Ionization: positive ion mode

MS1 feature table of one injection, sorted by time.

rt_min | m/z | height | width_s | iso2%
16.81 | 509.460 | 1.7e1 | 5 | -
16.82 | 595.579 | 4.7e1 | 12 | -
16.82 | 436.341 | 3.1e1 | 7 | -
16.82 | 708.501 | 2.6e1 | 5 | -
16.82 | 336.304 | 1.6e1 | 6 | -
16.82 | 509.484 | 1.6e1 | 7 | -
16.83 | 576.532 | 5.6e1 | 7 | -
16.83 | 552.543 | 5.2e1 | 5 | -
16.83 | 524.506 | 4.2e1 | 11 | -
16.83 | 510.480 | 3.9e1 | 5 | -
16.83 | 747.656 | 1.9e1 | 3 | -
16.84 | 678.663 | 5.2e1 | 3 | -
16.84 | 631.564 | 4.6e1 | 4 | -
16.84 | 551.522 | 4.1e1 | 6 | -
16.84 | 654.618 | 4.1e1 | 2 | -
16.84 | 704.683 | 3.9e1 | 3 | -
16.84 | 659.604 | 3.7e1 | 7 | -
16.84 | 640.571 | 3.1e1 | 5 | -
16.85 | 662.649 | 4.8e1 | 6 | -
16.85 | 688.639 | 4.4e1 | 4 | -
16.85 | 540.543 | 3.9e1 | 15 | -
16.85 | 647.616 | 3.8e1 | 4 | -
16.85 | 584.600 | 3.2e1 | 10 | -
16.85 | 719.662 | 1.9e1 | 4 | -
16.85 | 583.474 | 1.8e1 | 3 | -
16.85 | 593.572 | 5.0e1 | 5 | -
16.85 | 146.982 | 3.4e1 | 10 | -
16.85 | 533.469 | 3.1e1 | 4 | -
16.85 | 694.697 | 3.0e1 | 6 | -
16.85 | 500.510 | 1.2e1 | 6 | -
16.86 | 645.602 | 4.1e1 | 5 | -
16.86 | 629.559 | 3.7e1 | 14 | -
16.86 | 518.453 | 2.4e1 | 14 | -
16.86 | 545.471 | 2.0e1 | 4 | -
16.86 | 484.486 | 1.0e1 | 5 | -
16.87 | 602.548 | 5.2e1 | 23 | -
16.87 | 182.192 | 4.7e1 | 9 | -
16.87 | 406.329 | 4.5e1 | 11 | -
16.87 | 676.658 | 4.3e1 | 5 | -
16.87 | 695.638 | 3.7e1 | 7 | -
16.87 | 385.296 | 3.6e1 | 8 | -
16.87 | 601.518 | 3.3e1 | 5 | -
16.88 | 637.625 | 4.1e1 | 4 | -
16.88 | 674.644 | 3.9e1 | 9 | -
16.88 | 551.529 | 3.3e1 | 7 | -
16.88 | 496.481 | 2.7e1 | 4 | -
16.88 | 445.316 | 2.7e1 | 8 | -
16.88 | 129.987 | 1.7e1 | 5 | -
16.88 | 355.276 | 1.7e1 | 4 | -
16.88 | 444.340 | 1.6e1 | 6 | -
16.89 | 522.490 | 4.4e1 | 9 | -
16.89 | 699.597 | 3.3e1 | 3 | -
16.90 | 633.594 | 5.5e1 | 5 | -
16.90 | 536.510 | 4.5e1 | 3 | -
16.90 | 698.651 | 2.7e1 | 2 | -
16.90 | 527.520 | 1.8e1 | 4 | -
16.90 | 170.098 | 1.3e1 | 3 | -
16.90 | 658.616 | 5.2e1 | 7 | -
16.90 | 609.602 | 5.1e1 | 10 | -
16.90 | 708.497 | 2.5e1 | 5 | -
16.90 | 763.515 | 2.2e1 | 4 | -
16.90 | 507.455 | 1.6e1 | 7 | -
16.91 | 547.489 | 3.6e1 | 4 | -
16.91 | 401.288 | 3.1e1 | 7 | -
16.91 | 559.471 | 2.5e1 | 4 | -
16.91 | 529.433 | 2.2e1 | 5 | -
16.92 | 550.527 | 5.1e1 | 8 | -
16.92 | 601.529 | 4.2e1 | 4 | -
16.92 | 574.520 | 4.1e1 | 5 | -
16.92 | 563.526 | 3.2e1 | 4 | -
16.92 | 751.504 | 2.8e1 | 6 | -
16.92 | 724.652 | 2.6e1 | 4 | -
16.92 | 102.090 | 2.2e1 | 3 | -
16.93 | 538.517 | 5.1e1 | 13 | -
16.93 | 673.619 | 3.7e1 | 3 | -
16.93 | 313.233 | 2.7e1 | 7 | -
16.93 | 392.288 | 2.5e1 | 3 | -
16.93 | 265.962 | 1.5e1 | 4 | -
16.94 | 656.576 | 3.6e1 | 5 | -
16.94 | 663.456 | 3.5e1 | 13 | -
16.94 | 709.483 | 2.7e1 | 4 | -
16.94 | 136.020 | 1.5e1 | 10 | -
16.95 | 543.448 | 2.6e1 | 3 | -
16.95 | 739.611 | 1.8e1 | 4 | -
16.96 | 607.576 | 5.4e1 | 5 | -
16.96 | 649.624 | 5.2e1 | 3 | -
16.96 | 562.521 | 5.1e1 | 4 | -
16.96 | 631.571 | 5.0e1 | 5 | -
16.96 | 603.548 | 4.6e1 | 7 | -
16.96 | 678.669 | 4.4e1 | 5 | -
16.96 | 702.656 | 4.2e1 | 4 | -
16.96 | 393.300 | 3.9e1 | 7 | -
16.96 | 526.531 | 3.3e1 | 6 | -
16.96 | 541.121 | 2.3e1 | 4 | -
16.96 | 577.532 | 5.5e1 | 4 | -
16.96 | 588.553 | 4.8e1 | 3 | -
16.96 | 685.619 | 3.1e1 | 5 | -
16.96 | 149.025 | 2.5e1 | 7 | -
16.96 | 535.478 | 2.4e1 | 4 | -
16.97 | 704.667 | 5.0e1 | 4 | -
16.97 | 581.561 | 4.9e1 | 5 | -
16.97 | 619.580 | 4.7e1 | 3 | -
16.97 | 687.635 | 3.6e1 | 10 | -
16.97 | 700.660 | 2.9e1 | 3 | -
16.97 | 511.500 | 1.7e1 | 4 | -
16.98 | 548.500 | 4.6e1 | 9 | -
16.98 | 712.650 | 3.0e1 | 6 | -
16.98 | 708.483 | 2.1e1 | 4 | -
16.98 | 170.096 | 1.5e1 | 4 | -
17.00 | 637.618 | 5.6e1 | 5 | -
17.00 | 638.625 | 5.5e1 | 6 | -
17.00 | 647.605 | 5.2e1 | 6 | -
17.00 | 554.555 | 4.5e1 | 6 | -
17.00 | 659.612 | 4.4e1 | 8 | -
17.00 | 692.679 | 4.1e1 | 6 | -
17.00 | 670.609 | 3.9e1 | 4 | -
17.00 | 738.701 | 2.0e1 | 4 | -
17.01 | 654.602 | 3.4e1 | 8 | -
17.01 | 765.498 | 3.4e1 | 7 | -
17.01 | 521.471 | 2.6e1 | 9 | -
17.01 | 674.650 | 5.3e1 | 4 | -
17.02 | 574.524 | 4.9e1 | 3 | -
17.02 | 958.541 | 2.3e1 | 3 | -
17.02 | 441.330 | 2.2e1 | 5 | -
17.02 | 136.025 | 1.9e1 | 4 | -
17.03 | 630.578 | 5.9e1 | 5 | -
17.03 | 686.636 | 4.4e1 | 7 | -
17.03 | 656.603 | 3.9e1 | 5 | -
17.03 | 401.280 | 3.8e1 | 5 | -
17.03 | 643.585 | 3.5e1 | 3 | -
17.03 | 542.566 | 2.1e1 | 4 | -
17.04 | 391.293 | 3.7e1 | 3 | -
17.04 | 570.463 | 3.5e1 | 5 | -
17.04 | 229.202 | 3.1e1 | 3 | -
17.04 | 526.431 | 2.9e1 | 5 | -
17.04 | 733.568 | 2.4e1 | 8 | -
17.04 | 742.675 | 1.8e1 | 5 | -
17.05 | 303.305 | 4.3e1 | 3 | -
17.05 | 698.649 | 3.9e1 | 4 | -
17.05 | 374.309 | 3.2e1 | 3 | -
17.05 | 385.293 | 3.1e1 | 3 | -
17.05 | 533.357 | 3.0e1 | 4 | -
17.05 | 526.412 | 2.3e1 | 4 | -
17.05 | 764.536 | 2.1e1 | 5 | -
17.06 | 679.688 | 3.1e1 | 7 | -
17.06 | 454.398 | 2.4e1 | 4 | -
17.06 | 599.504 | 3.5e1 | 7 | -
17.07 | 146.983 | 4.6e1 | 3 | -
17.07 | 501.391 | 2.5e1 | 4 | -
17.08 | 617.572 | 5.2e1 | 5 | -
17.08 | 600.535 | 4.8e1 | 5 | -
17.08 | 615.535 | 4.6e1 | 4 | -
17.08 | 654.574 | 4.4e1 | 4 | -
17.08 | 357.262 | 4.2e1 | 14 | -
17.08 | 720.706 | 4.1e1 | 6 | -
17.08 | 399.312 | 3.7e1 | 7 | -
17.08 | 655.568 | 3.6e1 | 5 | -
17.08 | 710.670 | 3.3e1 | 5 | -
17.08 | 746.724 | 3.2e1 | 6 | -
17.08 | 518.456 | 2.7e1 | 5 | -
17.09 | 630.589 | 5.4e1 | 3 | -
17.09 | 522.496 | 5.2e1 | 14 | -
17.09 | 621.605 | 5.0e1 | 5 | -
17.09 | 534.497 | 4.3e1 | 5 | -
17.09 | 643.573 | 4.1e1 | 3 | -
17.09 | 102.128 | 3.9e1 | 24 | -
17.09 | 529.424 | 2.3e1 | 7 | -
17.10 | 536.502 | 5.3e1 | 9 | -
17.10 | 563.520 | 4.3e1 | 5 | -
17.10 | 706.702 | 4.0e1 | 4 | -
17.10 | 585.494 | 3.6e1 | 7 | -
17.10 | 523.492 | 3.4e1 | 6 | -
17.10 | 584.604 | 3.1e1 | 5 | -
17.10 | 506.452 | 2.8e1 | 7 | -
17.10 | 505.438 | 2.3e1 | 6 | -
17.10 | 452.393 | 2.1e1 | 6 | -
17.10 | 411.341 | 1.1e1 | 5 | -
17.11 | 551.519 | 5.6e1 | 15 | -
17.11 | 562.527 | 5.3e1 | 9 | -
17.11 | 561.502 | 4.5e1 | 15 | -
17.11 | 549.506 | 4.5e1 | 6 | -
17.11 | 600.525 | 4.4e1 | 6 | -
17.11 | 683.606 | 3.9e1 | 3 | -
17.11 | 429.309 | 3.6e1 | 6 | -
17.11 | 512.507 | 3.5e1 | 26 | -
17.11 | 443.337 | 3.4e1 | 4 | -
17.11 | 933.510 | 3.0e1 | 7 | -
17.11 | 438.372 | 2.3e1 | 8 | -
17.11 | 693.704 | 2.1e1 | 2 | -
17.11 | 735.657 | 1.7e1 | 5 | -
17.11 | 335.279 | 1.6e1 | 5 | -
17.12 | 688.654 | 5.3e1 | 7 | -
17.12 | 549.499 | 5.2e1 | 7 | -
17.12 | 684.616 | 5.2e1 | 14 | -
17.12 | 573.502 | 4.0e1 | 6 | -
17.12 | 546.493 | 3.6e1 | 20 | -
17.12 | 520.477 | 3.5e1 | 6 | -
17.12 | 744.677 | 3.4e1 | 3 | -
17.12 | 454.404 | 2.6e1 | 4 | -
17.12 | 528.416 | 2.5e1 | 5 | -
17.12 | 380.334 | 2.4e1 | 9 | -
17.12 | 273.163 | 2.3e1 | 7 | -
17.12 | 741.650 | 1.9e1 | 4 | -
17.12 | 555.427 | 1.8e1 | 5 | -
17.12 | 313.236 | 3.6e1 | 6 | -
17.12 | 583.582 | 3.2e1 | 5 | -
17.12 | 509.485 | 2.6e1 | 4 | -
17.12 | 747.557 | 2.5e1 | 4 | -
17.12 | 129.987 | 2.1e1 | 4 | -
17.12 | 504.433 | 2.1e1 | 6 | -
17.13 | 540.534 | 5.6e1 | 12 | -
17.13 | 413.264 | 5.6e1 | 5 | -
17.13 | 443.326 | 3.6e1 | 11 | -
17.13 | 496.463 | 3.5e1 | 5 | -
17.13 | 102.090 | 2.4e1 | 10 | -
17.13 | 484.486 | 2.1e1 | 5 | -
17.13 | 528.543 | 1.8e1 | 4 | -
17.14 | 628.567 | 5.0e1 | 5 | -
17.14 | 670.604 | 5.0e1 | 7 | -
17.14 | 146.979 | 4.6e1 | 8 | -
17.14 | 526.526 | 3.9e1 | 11 | -
17.14 | 701.667 | 2.4e1 | 6 | -
17.14 | 466.411 | 1.9e1 | 6 | -
17.14 | 482.472 | 1.9e1 | 6 | -
17.14 | 136.020 | 1.5e1 | 9 | -
17.15 | 631.574 | 5.8e1 | 4 | -
17.15 | 603.546 | 5.7e1 | 14 | -
17.15 | 672.632 | 5.6e1 | 7 | -
17.15 | 686.631 | 5.5e1 | 4 | -
17.15 | 565.533 | 5.4e1 | 22 | -
17.15 | 682.622 | 5.2e1 | 8 | -
17.15 | 625.624 | 3.5e1 | 4 | -
17.15 | 509.477 | 3.1e1 | 6 | -
17.15 | 527.529 | 2.4e1 | 3 | -
17.16 | 617.560 | 5.8e1 | 4 | -
17.16 | 560.501 | 5.4e1 | 4 | -
17.16 | 700.650 | 5.0e1 | 10 | -
17.16 | 629.567 | 4.8e1 | 3 | -
17.16 | 559.485 | 3.9e1 | 20 | -
17.16 | 546.486 | 3.8e1 | 4 | -
17.17 | 574.521 | 5.7e1 | 11 | -
17.17 | 522.487 | 5.0e1 | 4 | -
17.17 | 637.635 | 4.7e1 | 4 | -
17.17 | 657.591 | 4.5e1 | 10 | -
17.17 | 570.467 | 4.2e1 | 4 | -
17.17 | 399.306 | 4.2e1 | 10 | -
17.17 | 703.668 | 3.3e1 | 7 | -
17.17 | 385.283 | 3.2e1 | 5 | -
17.17 | 544.483 | 2.2e1 | 11 | -
17.17 | 601.533 | 5.2e1 | 8 | -
17.17 | 706.674 | 5.1e1 | 4 | -
17.17 | 730.693 | 4.2e1 | 11 | -
17.17 | 556.571 | 3.0e1 | 7 | -
17.17 | 250.177 | 2.6e1 | 2 | -
17.17 | 408.357 | 2.2e1 | 3 | -
17.18 | 524.504 | 5.5e1 | 10 | -
17.18 | 575.515 | 4.8e1 | 6 | -
17.18 | 615.542 | 4.6e1 | 8 | -
17.18 | 677.659 | 4.2e1 | 3 | -
17.18 | 685.620 | 3.7e1 | 8 | -
17.18 | 571.483 | 3.2e1 | 7 | -
17.18 | 112.083 | 2.3e1 | 3 | -
17.19 | 734.694 | 4.6e1 | 10 | -
17.19 | 534.498 | 4.4e1 | 5 | -
17.19 | 572.504 | 4.2e1 | 6 | -
17.19 | 391.281 | 3.3e1 | 11 | -
17.20 | 563.511 | 5.6e1 | 6 | -
17.20 | 714.656 | 5.3e1 | 9 | -
17.20 | 645.601 | 5.2e1 | 8 | -
17.20 | 657.580 | 5.2e1 | 9 | -
17.20 | 656.596 | 5.0e1 | 11 | -
17.20 | 659.614 | 4.8e1 | 9 | -
17.20 | 665.665 | 4.7e1 | 7 | -
17.20 | 643.585 | 4.4e1 | 4 | -
17.20 | 669.595 | 4.1e1 | 3 | -
17.20 | 146.983 | 3.9e1 | 9 | -
17.20 | 597.602 | 3.3e1 | 6 | -
17.20 | 639.650 | 3.1e1 | 5 | -
17.21 | 525.505 | 3.3e1 | 5 | -
17.21 | 558.485 | 2.9e1 | 7 | -
17.21 | 217.104 | 2.7e1 | 10 | -
17.21 | 529.429 | 2.5e1 | 4 | -
17.21 | 513.512 | 1.3e1 | 4 | -
17.21 | 927.231 | 1.2e1 | 3 | -
17.22 | 631.571 | 5.6e1 | 5 | -
17.22 | 673.621 | 4.7e1 | 18 | -
17.22 | 537.505 | 4.3e1 | 17 | -
17.22 | 689.654 | 4.2e1 | 7 | -
17.22 | 519.458 | 3.0e1 | 5 | -
17.22 | 424.363 | 2.4e1 | 4 | -
17.22 | 541.432 | 2.0e1 | 7 | -
17.22 | 484.471 | 1.8e1 | 4 | -
17.23 | 419.317 | 4.8e1 | 12 | -
17.23 | 553.537 | 4.6e1 | 12 | -
17.23 | 508.472 | 3.8e1 | 3 | -
17.23 | 482.412 | 3.3e1 | 4 | -
17.23 | 681.673 | 3.2e1 | 4 | -
17.23 | 438.377 | 3.0e1 | 4 | -
17.23 | 129.990 | 2.5e1 | 3 | -
17.23 | 466.416 | 1.7e1 | 3 | -
17.23 | 649.631 | 5.8e1 | 7 | -
17.23 | 567.554 | 5.7e1 | 10 | -
17.23 | 570.459 | 3.7e1 | 8 | -
17.23 | 698.633 | 3.6e1 | 5 | -
17.23 | 380.330 | 2.8e1 | 11 | -
17.23 | 555.441 | 2.0e1 | 5 | -
17.24 | 718.680 | 4.6e1 | 11 | -
17.24 | 526.532 | 3.7e1 | 4 | -
17.24 | 736.725 | 3.5e1 | 4 | -
17.24 | 691.659 | 3.4e1 | 4 | -
17.24 | 521.474 | 2.7e1 | 5 | -
17.24 | 158.964 | 2.2e1 | 9 | -
17.24 | 516.450 | 1.6e1 | 5 | -
17.25 | 600.545 | 5.7e1 | 8 | -
17.25 | 661.622 | 5.4e1 | 10 | -
17.25 | 565.534 | 5.3e1 | 4 | -
17.25 | 443.328 | 4.9e1 | 5 | -
17.25 | 357.260 | 4.4e1 | 7 | -
17.25 | 511.480 | 2.7e1 | 6 | -
17.25 | 713.657 | 2.7e1 | 4 | -
17.25 | 424.355 | 1.7e1 | 4 | -
17.26 | 542.551 | 2.7e1 | 4 | -
17.26 | 497.467 | 2.4e1 | 4 | -
17.26 | 514.497 | 2.3e1 | 3 | -
17.26 | 621.420 | 2.2e1 | 4 | -
17.27 | 669.604 | 5.4e1 | 13 | -
17.27 | 599.519 | 3.5e1 | 3 | -
17.27 | 429.316 | 2.6e1 | 3 | -
17.28 | 549.500 | 4.6e1 | 2 | -
17.28 | 715.656 | 2.4e1 | 5 | -
17.28 | 735.690 | 2.1e1 | 3 | -
17.28 | 341.259 | 1.6e1 | 4 | -
17.28 | 527.524 | 1.6e1 | 5 | -
17.28 | 601.531 | 5.0e1 | 5 | -
17.28 | 586.519 | 4.0e1 | 7 | -
17.28 | 721.754 | 1.8e1 | 5 | -
17.28 | 394.343 | 1.8e1 | 9 | -
17.29 | 641.587 | 4.7e1 | 3 | -
17.29 | 655.570 | 2.9e1 | 4 | -
17.29 | 1348.878 | 2.9e1 | 5 | -
17.29 | 706.486 | 2.9e1 | 7 | -
17.29 | 136.022 | 1.7e1 | 8 | -
17.29 | 461.373 | 1.2e1 | 5 | -
17.30 | 772.703 | 2.5e1 | 5 | -
17.31 | 844.628 | 4.3e1 | 6 | -
17.31 | 572.481 | 3.8e1 | 4 | -
17.31 | 1347.857 | 2.5e1 | 5 | -
17.32 | 614.532 | 4.9e1 | 3 | -
17.32 | 731.490 | 4.0e1 | 6 | -
17.32 | 508.472 | 3.8e1 | 13 | -
17.32 | 599.501 | 2.7e1 | 5 | -
17.32 | 226.955 | 1.9e1 | 3 | -
17.32 | 124.087 | 1.7e1 | 5 | -
17.32 | 479.414 | 1.6e1 | 4 | -
17.33 | 536.507 | 5.9e1 | 21 | -
17.33 | 652.647 | 5.6e1 | 5 | -
17.33 | 649.617 | 4.9e1 | 4 | -
17.33 | 722.512 | 3.8e1 | 6 | -
17.33 | 419.306 | 3.8e1 | 4 | -
17.34 | 603.556 | 5.7e1 | 8 | -
17.34 | 669.615 | 4.0e1 | 7 | -
17.34 | 744.679 | 3.7e1 | 4 | -
17.34 | 568.571 | 5.6e1 | 3 | -
17.34 | 588.531 | 5.6e1 | 7 | -
17.34 | 665.663 | 4.8e1 | 6 | -
17.34 | 399.309 | 4.3e1 | 5 | -
17.34 | 584.493 | 3.5e1 | 6 | -
17.34 | 217.101 | 2.7e1 | 6 | -
17.34 | 129.988 | 2.6e1 | 9 | -
17.34 | 273.172 | 2.4e1 | 7 | -
17.35 | 672.625 | 5.1e1 | 5 | -
17.35 | 589.532 | 4.7e1 | 10 | -
17.35 | 698.634 | 4.6e1 | 4 | -
17.35 | 533.463 | 3.2e1 | 3 | -
17.36 | 628.557 | 4.6e1 | 7 | -
17.36 | 549.505 | 4.1e1 | 4 | -
17.36 | 710.679 | 3.8e1 | 11 | -
17.36 | 547.490 | 3.6e1 | 7 | -
17.36 | 519.469 | 2.9e1 | 4 | -
17.36 | 505.441 | 2.5e1 | 6 | -
17.36 | 501.390 | 2.3e1 | 5 | -
17.37 | 645.589 | 5.6e1 | 6 | -
17.37 | 593.575 | 5.6e1 | 5 | -
17.37 | 567.562 | 4.9e1 | 10 | -
17.37 | 357.267 | 4.1e1 | 5 | -
17.37 | 670.625 | 3.8e1 | 5 | -
17.37 | 265.967 | 2.7e1 | 7 | -
17.37 | 773.639 | 1.8e1 | 5 | -
17.38 | 553.535 | 4.2e1 | 5 | -
17.38 | 732.713 | 3.2e1 | 6 | -
17.38 | 313.239 | 2.8e1 | 15 | -
17.38 | 532.475 | 2.5e1 | 7 | -
17.38 | 511.494 | 2.4e1 | 9 | -
17.38 | 527.534 | 2.1e1 | 5 | -
17.39 | 563.517 | 5.8e1 | 22 | -
17.39 | 631.583 | 5.7e1 | 3 | -
17.39 | 645.600 | 5.4e1 | 8 | -
17.39 | 548.508 | 5.3e1 | 27 | -
17.39 | 600.520 | 4.6e1 | 4 | -
17.39 | 560.505 | 4.5e1 | 7 | -
